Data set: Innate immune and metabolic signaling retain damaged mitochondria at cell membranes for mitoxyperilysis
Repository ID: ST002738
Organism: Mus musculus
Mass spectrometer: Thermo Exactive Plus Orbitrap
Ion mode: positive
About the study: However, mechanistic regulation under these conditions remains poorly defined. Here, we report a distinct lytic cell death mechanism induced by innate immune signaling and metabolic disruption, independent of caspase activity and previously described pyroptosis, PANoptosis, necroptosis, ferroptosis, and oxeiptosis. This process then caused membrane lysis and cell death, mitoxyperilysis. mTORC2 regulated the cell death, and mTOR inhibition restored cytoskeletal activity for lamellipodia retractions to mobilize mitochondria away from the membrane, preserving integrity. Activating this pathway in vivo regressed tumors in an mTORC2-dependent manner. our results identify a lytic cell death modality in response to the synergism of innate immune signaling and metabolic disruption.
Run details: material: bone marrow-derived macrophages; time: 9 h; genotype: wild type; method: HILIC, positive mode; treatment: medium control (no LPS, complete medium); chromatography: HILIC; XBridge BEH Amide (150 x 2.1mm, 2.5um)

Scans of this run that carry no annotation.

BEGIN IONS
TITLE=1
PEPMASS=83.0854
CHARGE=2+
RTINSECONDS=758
55.0546 999
83.0856 84
53.0025 35
56.0498 28
53.0389 25
END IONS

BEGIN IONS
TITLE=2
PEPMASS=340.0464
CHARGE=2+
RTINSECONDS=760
69.0700 999
83.0855 655
95.0856 449
55.0546 425
81.0699 415
97.1012 367
57.0338 356
57.0702 327
67.0544 314
70.0733 233
96.0889 232
121.1014 213
98.1046 175
84.0889 169
109.1014 169
93.0700 168
82.0733 100
107.0855 97
END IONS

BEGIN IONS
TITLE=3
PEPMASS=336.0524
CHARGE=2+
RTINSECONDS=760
71.0371 999
98.9845 306
196.7048 304
77.7137 292
131.1254 266
110.2938 262
162.8648 261
115.4016 260
158.8559 260
65.1192 252
101.5936 245
82.2406 235
103.8620 231
101.1127 228
58.0438 225
92.9873 220
65.5184 206
73.8955 206
END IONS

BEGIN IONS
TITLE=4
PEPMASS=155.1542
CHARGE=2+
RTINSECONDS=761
155.1544 999
113.9638 56
58.0654 32
149.9721 31
72.9372 30
112.0757 29
67.0544 29
131.9615 25
131.9743 24
90.9477 22
109.1013 20
123.0998 17
98.9842 15
72.0808 13
87.0917 13
96.0808 12
95.0856 12
81.0699 11
END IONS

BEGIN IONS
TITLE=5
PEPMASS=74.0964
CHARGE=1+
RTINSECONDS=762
74.0964 999
74.0601 20
END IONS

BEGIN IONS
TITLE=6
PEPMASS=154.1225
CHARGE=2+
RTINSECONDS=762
154.1227 999
122.0965 301
96.0808 171
55.0546 99
79.0542 96
81.0699 86
95.0856 73
81.0573 73
67.0544 52
94.0651 51
74.0601 48
137.1200 47
69.0700 44
82.0652 44
112.0757 42
59.0494 32
119.0857 28
108.0808 27
END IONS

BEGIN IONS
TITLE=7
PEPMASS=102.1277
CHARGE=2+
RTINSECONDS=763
102.1278 999
60.0810 117
74.0964 103
57.0702 42
58.0654 40
58.0735 38
72.0808 19
74.0600 18
60.0446 14
56.0579 8
91.6214 6
55.0546 5
END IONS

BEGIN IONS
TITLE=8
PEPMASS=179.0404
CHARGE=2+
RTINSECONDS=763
72.0808 999
92.0262 927
58.0654 645
100.1121 528
86.0965 329
155.9334 283
134.0731 275
161.0959 183
137.9228 173
137.0821 171
59.0494 84
119.0853 62
133.1010 51
137.0960 49
140.4322 46
137.4378 43
140.2138 42
123.5991 41
END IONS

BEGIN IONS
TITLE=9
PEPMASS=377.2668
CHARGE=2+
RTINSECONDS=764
171.1492 999
243.0874 280
58.0654 111
69.0336 25
154.1226 23
99.0441 22
END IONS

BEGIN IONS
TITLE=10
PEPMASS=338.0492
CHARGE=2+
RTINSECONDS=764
183.0848 999
71.0371 824
182.0817 771
154.0865 631
81.0699 414
55.0545 376
96.0889 257
69.0700 253
256.2634 241
73.0341 232
116.5236 209
296.3529 188
57.0337 187
197.2948 187
103.2482 186
310.1396 178
95.0857 175
189.1007 175
END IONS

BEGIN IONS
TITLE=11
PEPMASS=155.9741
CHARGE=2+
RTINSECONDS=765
132.9583 999
150.9689 911
111.9844 396
70.9579 334
88.9684 118
72.9371 94
129.9950 93
155.9742 86
58.0654 81
90.9477 59
173.9849 58
97.0761 53
110.0712 36
114.9476 22
END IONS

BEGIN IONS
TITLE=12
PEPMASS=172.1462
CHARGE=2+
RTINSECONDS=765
58.0654 999
59.0687 463
155.1259 304
97.0841 142
154.1419 119
96.0808 88
114.1107 75
55.0545 53
56.0579 48
115.0947 46
114.0913 33
83.0684 30
113.1072 28
72.0808 24
137.1155 22
82.0652 21
END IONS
